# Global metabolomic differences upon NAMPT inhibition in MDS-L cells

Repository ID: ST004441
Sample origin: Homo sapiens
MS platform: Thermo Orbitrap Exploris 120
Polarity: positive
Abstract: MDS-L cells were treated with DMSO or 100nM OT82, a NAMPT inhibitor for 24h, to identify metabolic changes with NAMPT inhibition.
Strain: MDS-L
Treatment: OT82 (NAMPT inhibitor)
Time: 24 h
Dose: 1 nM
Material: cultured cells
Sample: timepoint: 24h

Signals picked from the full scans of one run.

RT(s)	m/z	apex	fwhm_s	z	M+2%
71	146.981	2.9e4	5	-	-
71	89.002	2.9e4	3	-	-
71	73.532	1.4e5	45	-	-
71	183.988	4.2e4	4	-	-
72	143.997	9.5e4	55	-	-
72	176.013	9.2e4	50	-	-
72	110.522	1.2e5	4	-	-
72	163.060	4.7e4	38	-	-
72	102.553	4.3e4	18	-	-
73	120.027	3.4e4	10	-	-
73	85.065	3.2e4	10	-	-
73	146.981	2.8e4	7	-	-
73	361.222	2.0e5	67	-	-
73	79.997	3.5e4	21	-	-
76	83.038	8.8e4	40	-	-
76	101.012	6.1e4	2	-	-
76	110.522	9.6e4	2	-	-
76	114.526	4.8e4	13	-	-
76	172.006	3.3e4	40	-	-
76	86.506	3.1e4	48	-	-
76	79.520	3.0e4	4	-	-
77	131.974	2.5e5	53	-	-
77	198.001	4.8e4	38	-	-
77	71.029	6.6e4	39	-	-
77	111.044	3.6e4	7	-	-
77	118.528	2.4e5	55	-	-
77	223.064	1.2e5	51	-	-
77	143.040	1.0e5	44	-	-
77	148.019	6.3e4	44	-	-
77	186.076	4.1e4	43	-	-
78	110.522	9.2e4	5	-	-
78	120.024	6.6e4	45	-	-
79	180.990	5.1e4	53	-	-
79	122.019	2.9e4	48	-	-
79	91.025	2.8e4	14	-	-
79	135.081	5.4e4	55	-	-
80	70.013	4.2e5	48	-	-
80	158.003	3.7e5	51	-	-
80	319.955	7.1e4	12	-	-
80	101.012	6.6e4	6	-	-
80	99.011	6.6e4	35	-	-
80	172.996	5.0e4	2	-	-
80	484.828	3.4e4	18	-	-
80	257.408	3.4e4	5	-	-
80	170.982	3.3e4	5	-	-
80	149.978	3.0e4	5	-	-
80	184.947	2.9e4	8	-	-
80	256.947	2.6e4	5	-	-
80	280.868	2.6e4	2	-	-
80	87.004	3.4e5	50	-	-
80	77.999	2.1e5	46	-	-
80	101.096	2.0e5	49	-	-
80	231.916	1.6e5	12	-	-
80	238.928	1.2e5	38	-	-
80	210.933	1.2e5	27	-	-
80	146.982	6.0e4	2	-	-
80	85.029	4.2e4	29	-	-
80	230.918	4.1e4	6	-	-
80	168.472	4.1e4	3	-	-
80	114.964	3.4e4	48	-	-
80	200.991	3.2e4	5	-	-
80	483.797	3.1e4	2	-	-
80	97.992	2.9e4	43	-	-
80	501.807	2.8e4	6	-	-
80	152.995	2.8e4	25	-	-
80	146.961	2.6e4	16	-	-
80	294.884	2.8e4	9	-	-
80	258.404	2.7e4	5	-	-
80	99.014	3.7e5	58	-	-
80	68.994	1.1e5	36	-	-
80	104.542	8.1e4	20	-	-
80	282.910	3.1e4	43	-	-
80	173.081	3.0e4	16	-	-
80	142.959	2.7e4	21	-	-
80	155.107	2.6e4	35	-	-
81	167.999	6.6e4	50	-	-
81	371.101	3.0e4	39	-	-
81	142.962	2.9e4	22	-	-
81	344.215	7.9e4	65	-	-
81	228.943	3.2e4	29	-	-
81	157.974	2.8e4	21	-	-
81	146.982	3.8e4	3	-	-
81	167.055	3.7e4	35	-	-
81	183.102	2.6e4	26	-	-
82	90.028	3.1e4	9	-	-
82	110.522	9.5e4	4	-	-
82	150.113	2.8e4	23	-	-
82	130.008	7.5e4	43	-	-
82	87.044	4.4e4	52	-	-
82	457.817	3.0e4	12	-	-
82	241.884	2.6e4	25	-	-
83	130.905	9.8e4	56	-	-
83	120.089	6.2e4	62	-	-
83	172.996	3.8e4	5	-	-
83	100.033	2.9e4	10	-	-
83	112.528	1.6e5	53	-	-
83	101.012	7.4e4	2	-	-
83	69.070	6.5e4	23	-	-
83	155.003	3.2e4	18	-	-
83	90.009	1.5e5	28	-	-
83	297.082	1.3e5	49	-	-
83	445.120	5.6e4	59	-	-
83	170.488	3.6e4	12	-	-
83	128.107	3.1e4	57	-	-
83	154.475	2.8e4	5	-	-
83	125.986	2.3e5	57	-	-
83	207.985	5.0e4	28	-	-
83	480.833	3.3e4	5	-	-
84	90.055	1.2e5	7	-	-
84	297.242	3.5e4	24	-	-
84	159.969	3.7e5	52	-	-
84	132.004	3.7e4	53	-	-
84	84.081	1.2e5	45	-	-
84	110.542	1.1e5	48	-	-
84	281.248	2.6e4	6	-	-
84	99.044	8.7e4	52	-	-
84	100.040	5.8e4	64	-	-
84	153.091	2.7e4	24	-	-
84	167.977	2.7e4	22	-	-
85	165.983	4.0e4	52	-	-
85	190.993	2.7e4	31	-	-
85	330.163	8.9e4	62	-	-
86	89.002	2.7e4	3	-	-
86	167.090	1.5e5	12	-	-
86	151.035	8.1e4	55	-	-
86	101.012	5.4e4	2	-	-
86	110.522	1.1e5	2	-	-
86	117.055	9.6e4	53	-	-
86	99.013	1.3e5	54	-	-
86	73.065	4.6e4	15	-	-
86	114.967	2.6e4	7	-	-
86	140.070	2.6e4	4	-	-
87	139.982	6.2e4	29	-	-
87	139.963	5.4e4	35	-	-
87	200.990	2.8e4	2	-	-
87	120.081	2.0e5	12	-	-
87	88.509	1.6e5	49	-	-
87	299.062	4.9e4	40	-	-
87	176.953	2.9e4	36	-	-
87	69.994	2.7e4	9	-	-
87	99.531	3.1e5	52	-	-
87	110.522	9.5e4	4	-	-
87	273.097	8.2e4	65	-	-
88	146.982	4.2e4	4	-	-
88	98.060	3.6e4	60	-	-
88	79.520	3.5e4	11	-	-
88	151.075	3.0e4	24	-	-
88	257.408	2.8e4	2	-	-
88	172.097	2.7e4	19	-	-
88	142.050	2.6e4	10	-	-
88	83.086	5.9e4	55	-	-
88	249.970	3.1e4	17	-	-
88	251.888	3.0e4	6	-	-
88	121.065	4.3e5	61	-	-
88	162.998	8.0e4	32	-	-
88	145.954	3.7e4	33	-	-
89	606.920	4.3e4	52	-	-
89	128.019	4.2e4	53	-	-
89	120.027	3.1e4	9	-	-
89	157.085	2.7e4	4	-	-
89	103.039	1.6e5	52	-	-
89	112.520	6.2e4	17	-	-
90	101.012	5.6e4	2	-	-
90	172.996	4.0e4	5	-	-
90	298.082	3.5e4	45	-	-
90	184.947	2.8e4	6	-	-
90	128.042	3.9e4	59	-	-
90	199.996	3.4e4	30	-	-
90	140.070	3.3e4	5	-	-
91	87.081	4.2e5	46	-	-
91	101.012	7.1e4	1	-	-
91	120.027	3.2e4	3	-	-
91	99.056	3.1e4	49	-	-
92	93.034	3.0e4	40	-	-
92	82.022	4.7e4	6	-	-
92	139.003	2.6e4	23	-	-
92	259.402	1.4e5	1	-	-
92	252.886	9.2e4	4	-	-
92	110.522	9.1e4	3	-	-
92	265.886	7.7e4	1	-	-
92	150.014	7.4e4	53	-	-
92	292.877	5.3e4	2	-	-
92	150.457	3.5e4	4	-	-
92	142.991	3.4e4	53	-	-
93	236.939	3.8e5	21	-	-
93	255.376	2.5e5	1	-	-
93	159.962	1.8e5	2	-	-
93	254.949	1.6e5	15	-	-
93	273.891	1.3e5	1	-	-
93	163.940	1.1e5	2	-	-
93	226.954	9.1e4	22	-	-
93	169.998	8.7e4	2	-	-
93	175.977	8.5e4	2	-	-
93	208.944	7.8e4	21	-	-
93	270.887	7.7e4	1	-	-
93	264.381	6.8e4	2	-	-
93	146.982	6.0e4	2	-	-
93	189.008	5.9e4	2	-	-
93	276.897	5.8e4	2	-	-
93	283.370	5.8e4	1	-	-
93	172.996	5.8e4	4	-	-
93	88.004	5.7e4	8	-	-
93	304.892	5.3e4	8	-	-
93	290.379	4.4e4	1	-	-
93	113.060	4.4e4	61	-	-
93	201.973	4.4e4	27	-	-
93	449.791	4.3e4	3	-	-
93	177.972	4.1e4	3	-	-
93	200.991	3.8e4	2	-	-
93	205.003	3.6e4	2	-	-
93	271.894	3.4e4	8	-	-
93	294.884	3.2e4	1	-	-
93	280.900	3.1e4	1	-	-
93	172.993	3.1e4	4	-	-
93	114.967	2.8e4	11	-	-
93	171.100	2.8e4	42	-	-
93	88.023	1.1e5	44	-	-
93	183.988	4.3e4	19	-	-
93	101.012	7.0e4	4	-	-
93	146.982	3.1e4	2	-	-
94	369.352	4.0e4	59	-	-
94	519.139	2.9e4	48	-	-
94	92.504	2.6e4	9	-	-
94	128.904	1.2e5	56	-	-
94	110.522	9.4e4	6	-	-
95	83.039	4.6e4	14	-	-
95	278.872	3.8e4	6	-	-
95	278.410	2.9e4	2	-	-
96	258.404	3.5e4	5	-	-
96	249.957	3.1e4	25	-	-
96	467.801	2.8e5	6	1	-
96	186.981	1.8e5	55	-	-
96	508.828	9.5e4	5	-	-
96	265.886	8.6e4	3	-	-
96	161.970	8.5e4	53	-	-
96	112.520	6.6e4	9	-	-
96	483.817	6.1e4	5	-	-
96	140.962	4.6e4	37	-	-
96	183.988	3.8e4	3	-	-
96	306.892	3.7e4	11	-	-
96	256.947	3.6e4	5	-	-
96	112.518	3.3e4	10	-	-
96	495.797	2.7e4	3	-	-
96	485.812	2.7e5	22	1	-
96	273.892	1.9e5	3	-	-
96	317.900	1.3e5	5	-	-
96	465.806	5.0e4	5	-	-
96	146.982	4.9e4	2	-	-
96	466.818	4.3e4	31	-	-
96	481.817	4.1e4	20	-	-
96	258.887	4.0e4	5	-	-
96	184.485	3.9e4	6	-	-
96	280.900	3.6e4	5	-	-
96	331.916	3.4e4	35	-	-
96	242.949	3.2e4	3	-	-
96	282.897	3.2e4	2	-	-
96	107.518	2.8e4	4	-	-
96	261.891	1.1e5	4	-	-
96	111.969	6.5e4	44	-	-
96	181.988	4.3e4	37	-	-
96	250.397	3.9e4	3	-	-
96	527.834	3.1e4	28	-	-
96	202.971	2.6e4	10	-	-
97	259.894	4.3e4	4	-	-
97	483.797	4.0e4	4	-	-
97	322.879	2.8e4	4	-	-
97	177.477	6.4e4	5	-	-
97	153.959	4.8e4	5	-	-
97	290.379	4.5e4	4	-	-
97	112.039	3.8e4	18	-	-
97	251.888	3.4e4	7	-	-
97	274.891	3.3e4	5	-	-
97	133.050	3.2e4	48	-	-
97	292.376	4.8e5	3	-	-
97	275.889	4.7e5	4	-	-
97	223.988	4.6e5	46	-	-
97	255.376	3.1e5	3	-	-
97	266.884	2.8e5	3	2	-
97	175.942	2.8e5	4	-	-
97	137.988	2.0e5	5	-	-
97	259.402	1.4e5	4	-	-
97	291.378	1.3e5	4	-	-
97	252.886	1.1e5	3	-	-
97	217.003	1.1e5	5	-	-
97	174.977	1.0e5	5	-	-
97	128.951	1.0e5	5	-	-
97	264.381	9.0e4	3	-	-
97	270.910	8.7e4	4	-	-
97	117.935	8.7e4	5	-	-
97	270.887	8.7e4	3	-	-
97	246.370	7.5e4	4	-	-
97	170.469	7.5e4	2	-	-
97	283.370	6.8e4	4	-	-
97	254.378	6.7e4	4	-	-
97	135.945	6.4e4	5	-	-
97	292.877	6.0e4	4	-	-
97	570.713	5.9e4	5	-	-
97	128.971	5.4e4	5	-	-
97	187.957	5.3e4	4	-	-
97	480.833	4.5e4	4	-	-
97	112.976	4.5e4	5	-	-
97	250.383	4.4e4	3	-	-
97	457.817	4.1e4	4	-	-
97	150.458	4.0e4	4	-	-
97	274.392	4.0e4	4	-	-
97	294.884	3.7e4	5	-	-
97	282.373	3.6e4	3	-	-
97	271.402	3.6e4	4	-	-
97	230.918	3.6e4	4	-	-
97	494.812	3.3e4	4	-	-
97	120.027	3.2e4	11	-	-
97	221.994	2.9e4	11	-	-
97	287.889	2.8e4	4	-	-
97	200.972	4.7e5	29	-	-
97	170.096	1.8e5	67	-	-
97	96.961	1.4e5	3	-	-
97	301.888	1.3e5	4	2	-
97	238.431	1.3e5	4	-	-
97	299.889	1.0e5	5	-	-
97	293.855	9.8e4	5	-	-
97	182.962	9.0e4	40	-	-
97	154.967	8.3e4	49	-	-
97	272.894	6.0e4	5	-	-
97	146.982	5.9e4	3	-	-
97	109.515	5.9e4	15	-	-
97	197.993	5.5e4	5	-	-
97	285.400	5.3e4	4	-	-
97	155.975	3.9e4	26	-	-
97	203.972	3.3e4	11	-	-
97	214.004	3.3e4	3	-	-
97	255.876	3.1e4	5	-	-
97	245.439	3.1e4	4	-	-
97	153.956	3.1e4	9	-	-
97	159.958	3.1e4	27	-	-
97	278.897	2.9e4	8	-	-
97	229.425	2.7e4	4	-	-
97	262.857	2.6e4	7	-	-
98	129.055	6.5e4	38	-	-
98	283.263	6.0e4	65	-	-
98	133.905	5.7e4	55	-	-
98	78.999	7.4e4	12	-	-
98	280.868	5.0e4	2	-	-
98	269.211	3.9e4	60	-	-
98	183.988	3.9e4	4	-	-
98	190.004	3.5e4	4	-	-
99	204.967	3.3e5	11	-	-
99	184.961	1.6e5	6	-	-
99	177.975	6.5e4	5	-	-
99	355.855	5.9e4	4	-	-
99	146.053	5.9e4	41	-	-
99	189.959	5.7e4	6	-	-
99	125.964	4.5e4	5	-	-
99	501.807	4.1e4	4	-	-
99	249.957	3.7e4	2	-	-
99	181.951	3.5e4	9	-	-
99	271.894	3.2e4	5	-	-
99	160.960	3.0e4	10	-	-
99	155.003	2.9e4	6	-	-
99	299.384	2.9e4	4	-	-
99	249.939	2.9e4	4	-	-
99	194.982	2.8e4	5	-	-
99	127.039	4.9e5	67	-	-
99	115.039	1.2e5	61	-	-
99	224.989	5.0e4	13	-	-
99	166.943	3.3e4	35	-	-
99	163.965	3.7e4	32	-	-
99	101.012	6.5e4	1	-	-
99	141.091	2.8e4	52	-	-
100	110.522	1.0e5	2	-	-
100	135.907	4.7e4	54	-	-
100	113.035	3.1e4	54	-	-
101	101.012	6.7e4	2	-	-
101	113.528	1.0e5	49	-	-
101	143.959	8.5e4	55	-	-
101	112.520	6.2e4	2	-	-
101	158.081	6.1e4	65	-	-
101	183.988	3.8e4	2	-	-
102	194.118	3.6e5	2	1	-
102	156.102	3.0e4	8	-	-
102	128.071	8.6e4	65	-	-
103	210.113	6.0e4	2	-	-
103	217.034	3.4e4	60	-	-
103	110.522	9.4e4	3	-	-
103	118.050	6.2e4	11	-	-
103	200.991	3.4e4	4	-	-
103	124.087	2.9e4	1	-	-
103	247.167	4.4e5	1	1	-
103	242.100	1.2e5	2	-	-
103	151.097	4.4e4	1	-	-
103	146.982	3.3e4	4	-	-
103	168.472	2.8e4	2	-	-
103	173.078	2.1e5	1	-	-
103	126.055	1.4e5	67	-	-
103	316.804	1.2e5	1	-	-
103	148.958	9.9e4	4	-	-
103	178.123	6.5e4	2	-	-
103	201.976	2.9e4	16	-	-
103	86.506	2.6e4	1	-	-
104	133.975	6.3e4	51	-	-
104	101.060	5.3e4	34	-	-
